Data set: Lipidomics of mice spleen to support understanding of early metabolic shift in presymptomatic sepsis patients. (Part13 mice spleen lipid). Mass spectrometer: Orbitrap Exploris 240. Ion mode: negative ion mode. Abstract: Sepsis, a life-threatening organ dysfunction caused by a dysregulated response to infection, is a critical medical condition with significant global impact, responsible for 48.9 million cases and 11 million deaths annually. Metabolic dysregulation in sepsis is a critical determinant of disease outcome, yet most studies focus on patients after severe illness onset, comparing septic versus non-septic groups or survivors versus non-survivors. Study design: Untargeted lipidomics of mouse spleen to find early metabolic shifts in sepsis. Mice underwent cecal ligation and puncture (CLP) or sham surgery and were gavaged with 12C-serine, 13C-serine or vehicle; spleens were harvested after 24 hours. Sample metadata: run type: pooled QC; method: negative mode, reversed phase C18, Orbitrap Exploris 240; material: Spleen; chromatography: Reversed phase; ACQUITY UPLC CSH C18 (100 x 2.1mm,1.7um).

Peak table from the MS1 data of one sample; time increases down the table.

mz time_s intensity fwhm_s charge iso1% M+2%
1325.104 822 1.0e6 3 1 62 -
754.575 822 4.3e5 5 1 40 -
780.591 823 9.4e5 5 1 40 -
1293.166 823 5.8e5 6 1 55 -
1372.147 823 5.2e5 7 1 48 -
249.978 823 4.4e5 15 - - -
235.926 823 4.1e5 15 - - -
206.973 823 7.9e5 16 - - -
1104.183 823 4.0e5 7 - - -
1146.185 823 3.8e5 5 1 78 -
769.622 823 3.6e5 4 - - -
1206.061 824 1.6e6 5 1 108 62
1205.060 824 1.3e6 4 - - -
1065.223 824 7.7e5 3 1 92 76
1295.108 824 6.9e5 5 - - -
1084.148 824 5.1e5 5 - - -
1076.115 824 4.8e5 3 - - -
936.669 824 3.6e5 4 - - -
1078.116 824 3.3e5 3 - - -
1385.167 824 3.1e5 15 - - -
1296.112 825 9.1e5 5 1 114 88
1251.064 825 7.0e5 5 1 119 -
1085.217 825 6.6e5 7 1 93 110
861.184 825 1.4e6 5 1 81 63
1337.066 825 6.6e5 5 1 118 -
1050.150 825 5.4e5 5 1 92 81
1174.200 825 4.1e5 5 - - -
968.227 826 3.2e6 4 1 80 72
521.082 826 1.8e6 7 1 41 31
1181.205 826 8.4e5 4 1 71 -
977.231 826 8.1e5 5 1 89 69
1042.120 826 7.2e5 4 1 57 31
1040.123 826 6.5e5 4 1 72 -
1216.132 826 3.9e5 8 - - -
1383.081 826 2.9e5 5 1 97 -
1152.189 827 2.5e6 5 - - -
1155.186 827 2.0e6 5 1 65 -
661.109 827 9.1e5 4 1 68 36
1191.098 827 7.8e5 15 1 100 -
1195.096 827 4.8e5 5 1 55 -
1204.098 827 3.5e5 3 - - -
964.211 827 3.5e5 5 - - -
1224.126 827 4.2e5 7 - - -
1433.120 827 3.2e5 12 - - -
1390.001 827 3.1e5 7 1 123 85
879.124 828 8.0e5 4 1 61 -
1204.282 828 7.4e5 3 1 78 72
1077.189 828 6.0e5 5 1 69 59
1203.281 828 5.0e5 3 - - -
1076.191 828 4.8e5 6 - - -
787.073 828 3.5e5 6 1 64 66
1352.124 828 3.1e5 5 1 77 95
1039.215 829 2.7e6 6 1 90 88
1323.107 829 8.6e5 5 1 116 -
638.573 829 1.8e6 4 1 43 -
664.589 829 8.8e5 3 1 58 -
772.586 829 4.8e5 5 1 66 -
628.544 829 4.1e5 3 - - -
567.088 830 2.5e6 3 1 43 -
1069.278 830 6.0e5 3 1 101 103
1123.234 830 3.9e5 3 - - -
1379.108 830 3.9e5 8 1 132 -
1442.188 830 3.8e5 7 1 66 -
1145.093 831 2.9e6 5 1 93 106
1091.222 831 2.7e6 4 1 96 -
922.659 831 2.3e6 4 1 60 15
844.643 831 2.2e6 4 1 63 46
461.116 831 2.0e6 4 1 44 28
803.105 831 1.9e6 4 1 64 53
859.690 831 1.5e6 5 1 52 18
1009.130 831 1.3e6 4 1 93 71
507.121 831 1.1e6 4 - - -
1173.231 831 9.7e5 3 - - -
1038.235 831 9.7e5 3 - - -
893.155 831 9.5e5 4 1 85 91
1193.098 831 9.3e5 10 1 63 -
871.662 831 7.8e5 4 1 53 -
990.647 831 7.1e5 4 1 48 -
1055.047 831 6.4e5 7 1 90 88
1400.031 831 3.8e5 5 - - -
1125.211 831 3.7e5 4 1 64 -
1383.215 831 3.3e5 14 - - -
509.119 831 3.1e5 3 - - -
1339.261 831 2.9e5 5 - - -
1248.219 831 2.4e6 5 1 114 90
1247.219 831 1.9e6 5 - - -
1165.208 831 6.9e5 3 - - -
1473.126 831 4.2e5 7 1 140 -
1187.325 831 3.7e5 5 - - -
984.630 831 3.2e5 3 - - -
896.643 832 9.1e5 4 1 60 -
1472.345 832 7.4e5 3 1 100 88
1414.164 832 6.1e5 6 1 90 76
1280.294 832 5.4e5 4 - - -
833.675 832 4.4e5 3 - - -
1263.139 832 2.0e6 9 1 119 -
818.628 832 9.9e5 3 1 54 39
1380.221 832 6.1e5 15 1 120 85
1471.346 832 4.9e5 3 - - -
1304.208 832 4.8e5 14 1 88 62
1413.165 832 4.1e5 3 - - -
1383.870 832 3.6e5 3 1 83 -
1301.204 832 3.6e5 13 1 101 -
707.594 833 1.1e6 3 - - -
806.606 833 5.0e5 3 - - -
758.591 833 3.2e5 3 - - -
680.575 834 2.0e6 5 1 53 41
1430.119 834 1.3e6 20 1 73 -
1428.120 834 1.2e6 20 - - -
1313.175 834 3.4e5 6 - - -
1331.167 834 7.8e5 8 1 83 -
1193.225 834 5.3e5 4 - - -
1012.200 835 2.0e6 11 - - -
1328.184 835 1.8e6 12 1 79 -
664.588 835 1.2e6 4 - - -
805.104 835 1.2e6 3 - - -
1260.287 835 8.4e5 4 1 103 105
310.931 835 8.1e5 5 - - -
1346.217 835 7.5e5 5 - - -
1071.167 835 6.7e5 5 - - -
653.089 835 5.6e5 5 - - -
1284.287 835 4.3e5 5 - - -
1248.500 836 2.9e6 3 - - -
1037.234 836 2.9e6 4 1 95 103
1248.118 836 2.3e6 3 - - -
1248.463 836 1.8e6 3 - - -
877.213 836 1.3e6 3 1 68 70
1347.206 836 1.0e6 3 1 94 -
893.155 836 9.7e5 4 - - -
1303.226 836 8.8e5 4 1 89 -
227.494 836 8.5e5 3 - - -
729.178 836 7.7e5 6 - - -
312.083 836 7.7e5 3 - - -
312.332 836 7.7e5 3 - - -
201.071 836 6.8e5 5 - - -
803.197 836 5.0e5 5 - - -
896.156 836 4.8e5 4 - - -
508.876 836 3.6e5 7 - - -
299.043 836 2.6e6 3 - - -
1273.304 836 2.0e6 4 1 73 87
935.111 836 1.4e6 5 1 71 87
203.074 836 1.1e6 6 - - -
1281.293 836 7.2e5 6 - - -
311.833 836 6.4e5 3 - - -
440.889 836 6.1e5 5 - - -
1026.090 836 5.9e5 5 - - -
1354.302 836 3.9e5 6 - - -
1101.262 837 2.5e6 4 1 102 -
845.675 837 2.5e6 5 1 57 -
1325.196 837 1.2e6 30 - - -
1013.199 838 1.8e6 12 1 70 -
1326.193 838 1.7e6 21 1 100 -
1270.224 838 1.3e6 18 - - -
1330.170 838 1.1e6 10 - - -
1208.170 838 1.1e6 6 1 61 -
595.101 838 5.0e5 5 - - -
913.661 838 4.9e5 3 - - -
1150.092 838 4.8e5 3 - - -
1011.200 838 2.0e6 12 - - -
671.099 838 1.3e6 4 1 52 44
1336.197 838 6.3e5 12 1 99 -
1241.141 838 5.6e5 3 - - -
1192.096 838 5.2e5 5 - - -
1489.085 838 3.1e5 6 - - -
1180.175 839 2.1e6 14 1 54 -
1183.269 839 8.9e5 3 1 113 102
1323.108 839 7.1e5 5 1 98 108
1386.166 839 6.1e5 11 1 108 -
1380.222 839 5.7e5 5 1 102 80
1111.308 839 4.6e5 3 - - -
1373.159 839 3.8e5 3 - - -
1305.211 839 3.4e5 15 - - -
1163.232 840 6.3e5 3 - - -
1194.160 840 6.0e5 3 1 78 -
1206.065 840 5.8e5 13 - - -
1164.221 840 5.4e5 3 - - -
1297.112 840 4.4e5 5 1 85 -
1295.119 840 3.9e5 4 - - -
1379.221 840 3.8e5 12 - - -
1207.171 840 1.9e6 7 - - -
1338.194 840 8.9e5 10 - - -
806.606 840 5.6e5 3 - - -
1340.187 840 3.8e5 7 - - -
1193.157 840 3.0e5 3 - - -
206.973 841 7.4e5 14 - - -
1132.133 841 6.7e5 4 1 79 62
1303.208 841 4.9e5 12 - - -
1182.178 841 4.4e5 6 - - -
1131.132 841 4.4e5 6 - - -
1197.152 841 3.3e5 3 - - -
1302.208 841 3.2e5 5 - - -
1037.234 842 1.6e6 5 1 81 -
995.078 842 1.2e6 6 1 79 104
805.104 842 6.4e5 5 1 48 -
1013.089 842 2.9e5 5 1 82 91
1233.261 842 1.8e6 3 1 122 -
1154.167 842 1.2e6 3 - - -
1144.133 842 8.4e5 5 1 85 100
637.589 842 4.5e5 5 - - -
1041.084 842 3.2e5 3 1 76 81
1124.232 842 3.0e5 4 - - -
1156.161 843 9.2e5 3 - - -
1125.209 843 6.9e5 5 1 94 71
811.126 843 2.9e5 5 - - -
1114.227 844 5.9e5 5 - - -
1405.127 845 4.4e5 5 1 61 61
1371.153 845 1.3e6 34 1 65 44
1214.128 845 3.9e5 6 - - -
1483.142 845 3.0e5 7 1 77 -
678.604 846 6.6e5 3 1 43 -
1277.300 846 6.1e5 4 1 114 -
1215.130 846 5.0e5 5 1 82 -
1153.188 847 2.6e6 5 1 82 62
1151.191 847 1.8e6 5 1 109 -
935.111 847 9.8e5 6 - - -
936.111 847 9.7e5 5 1 95 49
1181.202 847 5.9e5 3 1 54 73
1185.187 847 5.1e5 5 1 93 68
692.620 847 4.3e5 3 - - -
756.591 847 3.8e5 6 1 53 -
1097.202 847 3.1e6 7 - - -
1229.204 847 2.2e6 5 1 91 101
1140.242 847 6.2e5 3 1 63 -
1139.242 847 4.1e5 3 - - -
1225.222 847 3.8e5 4 1 102 65
1174.205 847 3.3e5 9 - - -
1204.101 847 3.2e5 5 - - -
652.589 847 3.0e5 3 - - -
842.672 849 2.7e6 4 1 52 17
389.076 849 8.3e5 7 1 38 -
1345.161 849 6.9e5 6 1 72 53
832.646 849 5.4e5 3 1 50 51
910.660 849 5.2e5 3 1 48 -
1343.161 849 3.9e5 3 - - -
235.926 849 3.8e5 12 - - -
1374.173 849 3.7e5 6 1 64 -
1173.293 849 3.3e5 5 - - -
1243.237 849 1.6e6 3 1 81 62
1090.126 849 1.6e6 5 - - -
1319.257 849 1.2e6 3 1 117 -
1241.238 849 1.0e6 3 1 103 -
997.077 849 8.6e5 5 - - -
996.077 849 7.8e5 4 - - -
1285.196 849 5.7e5 3 1 90 -
1283.191 849 3.5e5 3 1 117 -
1364.211 849 3.1e5 4 - - -
521.083 850 2.8e6 5 1 49 37
611.133 850 9.9e5 5 - - -
1143.206 850 8.6e5 5 1 105 -
1271.230 850 6.1e5 10 - - -
1362.213 850 3.3e5 3 - - -
613.131 850 3.1e5 3 - - -
1269.228 851 2.1e6 11 - - -
1145.095 851 1.6e6 8 1 105 -
1402.185 851 1.2e6 4 1 86 -
1191.102 851 6.4e5 5 1 107 84
1013.200 851 6.2e5 7 - - -
1071.167 851 6.0e5 5 1 95 106
1018.741 851 5.6e5 3 - - -
325.184 851 4.8e5 438 - - -
1181.175 851 4.5e5 10 - - -
1422.178 851 4.3e5 7 - - -
1353.191 851 3.1e6 16 1 111 -
1414.154 851 2.5e6 15 1 109 -
1101.191 851 2.0e6 8 1 56 34
595.099 851 8.3e5 8 - - -
1418.151 851 8.1e5 11 - - -
1009.130 851 7.5e5 4 1 80 93
1173.215 851 4.5e5 3 - - -
1316.198 851 3.4e5 8 - - -
227.492 851 2.9e5 5 - - -
1347.324 852 1.9e6 4 1 109 103
1321.122 852 1.5e6 3 - - -
1413.150 852 1.4e6 5 - - -
952.234 852 1.4e6 4 1 84 50
791.142 852 1.2e6 5 1 51 32
1059.244 852 1.2e6 5 - - -
1334.304 852 1.1e6 3 1 86 83
1474.124 852 9.3e5 7 1 119 84
671.099 852 8.4e5 5 - - -
949.163 852 6.5e5 7 1 87 84
1377.245 852 6.5e5 4 1 51 -
672.101 852 5.9e5 4 - - -
1366.214 852 5.5e5 3 - - -
673.099 852 5.5e5 3 - - -
804.196 852 5.1e5 7 - - -
1057.044 852 4.7e5 5 - - -
330.338 852 4.2e5 3 - - -
787.074 852 3.8e5 7 - - -
1330.199 852 3.7e5 14 - - -
597.099 852 3.2e5 7 - - -
989.649 852 3.0e5 3 - - -
1100.273 853 2.6e6 3 1 94 63
298.047 853 2.5e6 4 - - -
1099.273 853 2.2e6 4 - - -
1321.538 853 1.8e6 3 1 109 -
203.087 853 1.7e6 4 - - -
299.043 853 1.7e6 4 - - -
951.233 853 1.2e6 5 - - -
1427.113 853 1.1e6 16 - - -
203.074 853 6.9e5 4 - - -
1420.242 853 6.8e5 7 1 74 82
330.838 853 6.5e5 4 2 49 -
1039.218 853 6.5e5 5 - - -
1174.292 853 6.2e5 10 - - -
330.589 853 6.0e5 3 - - -
803.196 853 5.2e5 6 - - -
805.196 853 4.6e5 5 - - -
331.087 853 4.4e5 3 - - -
1407.286 853 4.3e5 3 - - -
731.177 853 3.7e5 5 - - -
1434.318 853 3.5e5 3 - - -
461.116 853 2.1e6 7 1 36 29
445.085 853 2.0e6 3 - - -
1429.117 853 1.9e6 12 - - -
1323.116 853 1.8e6 5 1 97 -
927.677 853 1.5e6 5 1 45 -
1129.264 853 1.4e6 5 1 96 99
1404.184 853 1.0e6 7 1 51 40
446.085 853 1.0e6 3 - - -
1040.217 853 8.0e5 4 - - -
1326.108 853 7.4e5 5 1 53 -
727.108 853 6.7e5 7 1 59 43
878.141 853 6.6e5 7 - - -
1463.205 853 5.7e5 46 - - -
817.157 853 5.4e5 14 1 74 61
995.665 853 5.4e5 5 - - -
447.082 853 5.3e5 3 - - -
1473.124 853 5.2e5 7 - - -
1427.328 853 4.5e5 6 1 85 105
1376.246 853 4.3e5 5 - - -
201.071 853 4.2e5 7 - - -
878.215 853 4.2e5 5 - - -
730.178 853 4.1e5 9 - - -
1337.267 854 2.3e6 4 - - -
820.155 854 3.7e5 4 - - -
1352.321 855 9.5e5 7 1 94 63
1453.259 855 5.0e5 5 - - -
612.133 855 3.3e5 3 - - -
894.156 855 2.0e6 7 1 83 55
1410.215 855 6.3e5 7 1 132 -
1243.243 855 4.8e5 8 1 76 66
596.101 855 4.2e5 9 - - -
1363.209 856 1.1e6 12 - - -
1444.249 856 1.0e6 6 1 111 80
1327.199 856 1.0e6 11 - - -
1443.247 856 6.8e5 5 - - -
1325.204 856 5.9e5 9 - - -
1329.197 856 5.0e5 11 - - -
1315.192 856 3.1e5 6 - - -
1285.194 857 8.1e5 11 - - -
893.155 857 2.3e6 7 - - -
1144.206 857 1.1e6 3 1 99 54
803.105 857 8.2e5 9 - - -
1143.206 857 7.5e5 4 - - -
805.104 857 5.7e5 9 1 61 26
1419.151 857 3.3e5 16 - - -
1279.204 857 3.3e5 4 1 63 -
1090.126 857 3.1e5 7 1 53 -
1320.258 857 2.8e5 8 - - -
1257.288 858 1.2e6 4 1 112 -
1258.150 858 5.3e5 4 1 85 72
1185.326 858 4.3e5 4 1 117 82
1481.144 858 4.1e5 5 1 102 -
339.200 858 3.3e5 402 - - -
1405.120 859 3.4e5 4 1 91 72
1276.215 859 3.9e5 5 1 105 -
1307.276 860 1.5e6 3 1 129 -
235.926 860 3.9e5 13 - - -
1344.162 861 7.4e5 7 - - -
1348.158 861 4.8e5 6 1 56 -
1437.213 861 3.1e5 12 1 80 -
1423.175 862 1.2e6 8 1 76 -
1421.172 862 8.3e5 12 - - -
709.610 862 2.5e6 4 1 51 15
760.607 862 1.1e6 4 1 49 10
1384.278 862 5.5e5 8 1 125 84
705.597 862 4.0e5 3 - - -
1383.280 862 3.9e5 3 - - -
791.536 862 3.7e5 4 1 44 -
1356.286 863 5.5e5 8 1 103 91
1282.282 863 3.7e5 9 - - -
1422.176 864 1.1e6 8 - - -
1345.161 864 1.0e6 7 1 82 65
656.575 864 9.2e5 4 1 47 33
1343.162 864 5.8e5 8 - - -
873.676 864 5.2e5 4 1 47 -
1374.161 864 3.4e5 16 - - -
846.659 864 1.5e6 3 1 51 46
924.674 864 1.5e6 4 1 52 -
992.662 864 5.0e5 3 - - -
1280.284 864 3.8e5 13 - - -
1225.225 865 6.3e5 3 1 80 65
1301.244 865 5.4e5 6 1 120 -
1223.225 865 4.1e5 4 1 112 -
1191.241 866 2.8e6 5 1 66 39
965.194 866 1.7e6 6 1 83 97
876.147 866 7.0e5 5 - - -
803.197 866 6.9e5 4 1 68 46
1264.141 866 5.8e5 17 - - -
